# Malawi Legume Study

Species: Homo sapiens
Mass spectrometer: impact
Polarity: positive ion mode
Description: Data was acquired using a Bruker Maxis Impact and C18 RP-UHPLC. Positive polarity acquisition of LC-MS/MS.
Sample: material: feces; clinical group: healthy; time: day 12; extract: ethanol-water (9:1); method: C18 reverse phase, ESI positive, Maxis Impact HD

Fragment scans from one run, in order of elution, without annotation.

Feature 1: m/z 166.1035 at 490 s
83.0613 4
85.0421 3
107.0617 4
121.9809 3
124.0657 6
124.0904 82
125.0673 5
125.0946 8
148.0883 4
166.1013 100

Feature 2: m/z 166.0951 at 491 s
84.0480 5
110.9595 4
122.0748 4
124.0908 100
125.0658 4
125.0891 10
126.1066 5
126.1503 4
148.0933 4
149.0923 5

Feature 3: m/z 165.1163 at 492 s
81.0450 6
84.0466 6
120.0867 5
121.0074 6
124.0884 100
125.0713 7
148.1163 5
165.1182 61

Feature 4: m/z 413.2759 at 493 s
109.1088 20
126.0318 6
169.0021 6
195.2148 8
218.9298 6
242.2829 7
273.2418 8
281.1389 7
411.3855 6
413.2743 100

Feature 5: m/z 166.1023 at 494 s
83.0644 7
107.0635 11
121.0921 3
124.0895 84
125.0522 3
125.0777 7
137.0945 3
148.0891 4
166.1015 100

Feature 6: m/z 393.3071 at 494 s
121.0319 8
123.0398 7
149.0258 100
167.0390 33
184.0754 8
193.0974 8
225.9435 9
332.2480 7
333.1040 9
393.3072 19

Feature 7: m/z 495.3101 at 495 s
87.0482 3
155.1863 3
175.0756 3
185.8867 3
233.0250 3
302.8651 3
307.1435 3
404.7522 3
492.2910 4
495.3114 100

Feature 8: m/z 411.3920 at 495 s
109.0731 8
109.1026 100
110.1059 18
127.1118 21
218.9199 9
259.1355 8
267.2802 12
320.8771 8
409.2384 7
411.3958 10

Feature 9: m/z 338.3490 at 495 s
100.0744 5
125.1369 5
135.0032 6
135.1180 6
161.9681 7
184.1769 6
278.1453 6
304.3108 7
321.3303 20
338.3476 100

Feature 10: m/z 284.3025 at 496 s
80.9522 5
83.0852 6
148.0464 4
259.9137 6
261.9088 4
265.1494 4
269.1456 5
270.2931 8
284.3026 100

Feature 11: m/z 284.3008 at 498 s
80.9497 6
90.9770 14
97.1030 17
111.1228 7
115.0387 7
124.0782 11
172.0763 7
218.0972 7
241.0762 7
284.3014 100

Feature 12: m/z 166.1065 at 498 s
77.9868 4
80.9523 2
84.0477 7
107.0637 10
124.0892 100
125.0897 12
139.0847 3
148.0906 10
150.0753 3
158.9975 5

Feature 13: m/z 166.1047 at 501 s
81.0447 6
84.0438 6
124.0899 62
125.0750 7
125.0915 6
135.1780 5
148.0882 9
149.0781 4
151.0134 3
166.1017 100

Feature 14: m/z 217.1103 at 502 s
80.9499 5
90.9775 12
175.1043 14
202.1299 7
217.1104 100

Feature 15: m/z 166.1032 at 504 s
84.0456 2
107.0656 3
124.0641 5
124.0897 82
125.0777 13
138.0549 2
148.0886 6
149.0891 3
151.0151 2
166.1014 100

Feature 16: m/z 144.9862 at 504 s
85.0411 8
104.0451 3
121.9693 100
122.9721 3
123.9653 5
129.0311 4
131.9669 10
144.9845 40

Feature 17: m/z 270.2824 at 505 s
111.0683 90
124.0923 31
132.9911 41
162.0629 31
193.1310 55
197.1260 36
230.1443 100
231.1231 34
241.1163 33
246.9822 33

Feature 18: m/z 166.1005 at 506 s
83.0583 2
84.0465 4
110.0770 2
120.9647 2
124.0900 50
125.0889 7
148.0826 4
149.0878 5
151.0164 2
166.1022 100

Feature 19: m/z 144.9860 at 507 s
85.0373 9
87.0232 5
103.9541 5
104.0329 7
104.0488 10
118.0705 4
121.9688 100
123.9662 15
131.9663 9
144.9870 28

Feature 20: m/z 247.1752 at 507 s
83.0620 3
124.0901 100
143.9764 4
152.0779 4
165.1165 16
186.1161 4
205.1152 4
205.1706 3
206.1261 3
247.1765 11

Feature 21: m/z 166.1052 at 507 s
107.0633 2
108.0839 2
109.0019 1
111.0923 1
124.0909 67
125.0772 7
126.0556 2
148.0899 6
166.1020 100

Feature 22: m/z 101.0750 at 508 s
76.9334 4
83.0750 7
83.0891 10
84.0448 4
101.0734 100

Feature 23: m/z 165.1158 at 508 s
84.0457 14
95.0635 9
107.0632 14
123.0586 10
124.0908 100
125.0818 12
145.0781 7
148.0917 50
149.0600 7
165.1164 37

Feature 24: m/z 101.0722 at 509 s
82.0666 4
83.0861 7
84.0881 4
101.0727 100

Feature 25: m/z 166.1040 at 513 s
84.0443 10
84.0623 2
85.0413 3
124.0090 4
124.0868 100
125.0725 12
126.0626 4
148.0385 4
148.0883 9
149.0882 2

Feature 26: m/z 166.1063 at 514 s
81.0073 4
83.0596 5
84.0433 3
85.0390 4
107.0609 8
123.0914 4
124.0870 100
125.0802 5
125.9683 2
148.0885 8

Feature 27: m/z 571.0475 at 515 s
81.0321 19
117.0895 23
184.8858 15
200.9539 17
344.7745 18
391.1258 17
434.1492 16
567.8683 19
568.5645 21
571.0551 100

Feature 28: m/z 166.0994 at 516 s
83.0599 9
84.0434 4
107.0606 6
124.0587 3
124.0872 71
125.0675 8
125.0874 4
148.0892 14
149.0805 4
166.0978 100

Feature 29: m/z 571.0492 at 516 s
81.0287 15
175.1350 11
186.1242 10
190.9041 9
273.1878 12
302.2104 14
369.2517 11
369.7895 13
496.3422 9
571.0526 100

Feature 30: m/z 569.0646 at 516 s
117.0908 100
157.1041 36
158.9665 47
186.1252 55
226.9512 37
281.2951 40
304.9846 42
416.9975 37
440.9629 37
476.3730 48

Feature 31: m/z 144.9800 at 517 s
85.0382 3
98.0954 3
104.0480 11
121.9662 100
122.9579 3
129.0157 4
131.9636 13

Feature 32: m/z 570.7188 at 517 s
81.0331 14
101.1003 12
117.0915 7
155.0697 6
175.1358 12
184.8887 6
267.1768 11
329.1925 8
336.9326 8
570.7204 100

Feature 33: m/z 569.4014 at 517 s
81.0308 100
175.1262 59
186.1206 43
215.1442 90
244.1700 32
273.1850 62
313.2012 37
352.7992 54
496.8301 35
563.3815 38

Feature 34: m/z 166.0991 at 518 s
84.0419 6
105.9800 3
107.0592 4
123.0629 3
124.0864 100
125.0750 22
139.0868 3
148.0828 6
164.0346 5
166.0992 98

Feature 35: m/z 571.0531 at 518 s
81.0296 13
117.0916 11
175.1396 13
184.8924 11
186.1256 10
233.1754 10
273.1876 16
291.2152 10
568.5651 10
571.0556 100

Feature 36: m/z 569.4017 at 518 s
81.0308 79
117.0889 100
175.1350 66
186.0950 56
186.1233 91
215.1470 73
244.0341 56
248.1626 61
273.1917 67
429.3424 60

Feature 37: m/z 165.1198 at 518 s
84.0454 11
85.0383 4
107.0633 6
119.9740 2
122.0719 3
124.0869 100
125.0640 3
125.0859 3
148.0905 8

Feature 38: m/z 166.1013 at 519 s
83.0584 3
84.9740 3
107.0593 4
123.0980 2
124.0863 82
125.0708 10
125.1012 3
140.0575 3
149.0727 5
166.0984 100

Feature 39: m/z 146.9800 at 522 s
104.0384 2
107.0584 3
118.9694 4
123.9644 100
129.0336 3
146.9776 15

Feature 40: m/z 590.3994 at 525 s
175.1352 9
331.2289 11
343.1609 10
389.2475 9
554.2737 9
587.4995 11
587.5549 100
588.3766 22
588.5547 48
590.3967 69

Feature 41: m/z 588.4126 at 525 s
90.9774 40
117.0913 56
141.0977 40
175.1316 40
184.8886 89
186.1250 100
295.8861 44
302.7083 40
494.8892 45
586.5510 42

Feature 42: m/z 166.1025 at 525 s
81.0454 3
83.0605 3
84.0437 3
107.0597 2
123.0915 6
124.0871 91
125.0890 11
148.0856 11
150.0701 3
166.0989 100

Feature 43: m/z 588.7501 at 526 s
81.0309 84
117.0910 100
157.0989 45
186.1244 89
215.1268 74
291.2313 57
303.1734 48
331.2283 53
343.1845 46
547.0219 64

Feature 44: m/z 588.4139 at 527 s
81.0325 35
117.0924 98
118.0977 54
186.1236 97
215.1472 100
229.1594 33
233.1801 32
254.0572 26
343.1717 27
417.8449 26

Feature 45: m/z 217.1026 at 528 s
80.9491 100
90.9756 57
106.0662 39
134.0796 47
136.0890 33
149.0725 57
175.0956 33
176.1303 33
177.1237 35
191.0898 63

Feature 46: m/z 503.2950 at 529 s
101.0686 51
169.0225 39
184.8861 75
252.8718 41
279.0840 51
297.0664 42
336.9881 53
501.3024 63
501.3459 100
501.3770 64

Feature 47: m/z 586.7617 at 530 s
117.0904 100
175.1315 46
184.8896 36
186.1253 61
215.1411 57
233.1794 58
244.1685 42
267.1764 39
273.1905 42
286.8671 33

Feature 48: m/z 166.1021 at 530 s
84.0445 4
85.0405 2
96.0605 2
108.0005 2
123.0874 2
124.0868 69
125.0816 2
148.0880 7
149.0850 3
166.0990 100

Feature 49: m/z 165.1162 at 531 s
81.0440 4
82.9828 4
83.0609 10
124.0870 100
124.1260 5
125.0872 13
138.0826 4
148.0874 24
149.0724 5
161.9793 4

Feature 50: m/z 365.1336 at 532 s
90.9743 21
123.0358 8
130.9941 8
158.9666 38
163.0728 10
184.8890 34
226.9522 12
252.8755 22
277.1071 10
365.1391 100

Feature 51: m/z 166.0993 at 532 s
107.0582 6
123.1169 2
123.9616 3
124.0869 63
125.0853 9
126.0745 7
148.0893 5
149.0256 3
149.0699 2
166.0986 100

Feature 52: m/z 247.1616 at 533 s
80.9442 6
107.9660 5
124.0872 100
125.0920 19
148.0856 11
162.9123 3
196.0983 4
203.0883 4
204.1171 4
247.1643 9

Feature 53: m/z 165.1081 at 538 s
82.0423 3
83.0590 9
123.0946 6
124.0610 5
124.0872 100
125.0731 14
125.1016 3
146.0624 3
148.0881 7
149.0775 7

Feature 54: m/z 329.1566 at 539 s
87.9762 9
90.9738 15
148.0072 8
158.9657 28
162.0089 8
165.1144 10
207.1260 15
284.8234 8
327.3893 9
329.1536 100

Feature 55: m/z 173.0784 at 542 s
112.0433 10
130.0233 9
130.0611 26
158.0697 13
160.0997 13
173.0785 100

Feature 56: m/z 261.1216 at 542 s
125.0840 68
134.0461 71
161.1060 74
173.1156 68
176.1189 71
219.0899 68
234.1809 68
235.8956 85
243.0661 74
243.1345 100

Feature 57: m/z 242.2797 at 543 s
119.0546 88
140.1132 62
159.0860 100
174.9402 77
181.0778 100
182.0839 65
184.8679 73
195.1274 88
213.1130 85
226.1830 69

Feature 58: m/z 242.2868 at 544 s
124.0958 100
142.1615 46
144.0210 61
160.0883 54
169.0855 66
184.9005 59
193.9652 46
201.9752 54
211.1054 46
213.9831 51

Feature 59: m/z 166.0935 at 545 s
84.0419 2
84.0776 3
108.0618 2
121.0390 3
124.0877 100
125.0738 10
126.0593 3
148.0855 13
150.0672 4
160.9413 2

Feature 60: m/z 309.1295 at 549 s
123.0434 9
154.0851 6
184.9031 6
225.0841 7
242.7834 5
251.0894 6
255.2343 7
270.2831 14
307.1548 13
309.1332 100
